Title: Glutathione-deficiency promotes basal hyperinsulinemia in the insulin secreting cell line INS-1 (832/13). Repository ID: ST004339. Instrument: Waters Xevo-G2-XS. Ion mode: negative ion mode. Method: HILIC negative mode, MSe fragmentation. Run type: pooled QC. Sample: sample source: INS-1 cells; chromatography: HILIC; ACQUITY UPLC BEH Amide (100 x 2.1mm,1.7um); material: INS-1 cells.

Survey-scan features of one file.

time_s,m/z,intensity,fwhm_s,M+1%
176,911.567,2.8e5,8,32
176,885.854,2.5e5,7,7
176,884.087,9.4e4,6,23
177,500.279,1.2e6,4,19
177,881.521,9.9e5,7,45
177,871.543,1.1e5,5,40
178,578.301,1.4e5,4,26
179,857.521,4.0e6,7,43
179,478.294,6.5e5,7,18
179,508.339,2.2e5,4,22
179,855.506,1.9e5,7,46
179,857.815,1.7e5,5,8
179,560.331,8.4e4,5,-
180,556.316,3.7e5,5,22
180,506.324,2.5e5,5,-
181,554.303,1.1e5,5,-
181,928.595,8.3e4,5,41
181,476.278,7.5e4,5,23
182,452.278,2.2e5,6,19
182,528.289,9.3e4,4,24
183,862.559,9.4e4,22,40
184,139.985,3.8e6,6,-
184,141.979,2.8e5,8,3
184,302.957,1.5e5,6,-
184,500.278,1.4e5,4,-
184,140.984,1.2e5,8,-
187,909.552,3.2e5,4,44
187,907.534,1.2e5,4,49
187,869.553,1.0e5,7,43
187,867.542,7.2e4,4,45
188,885.553,4.6e6,4,52
188,883.538,3.7e6,4,44
188,881.520,6.2e5,4,43
188,885.852,2.3e5,4,-
188,911.566,1.8e5,4,40
188,883.838,1.7e5,4,-
189,857.521,3.3e6,4,40
189,855.506,1.2e5,4,46
190,861.549,1.9e5,4,-
191,833.520,3.5e5,4,-
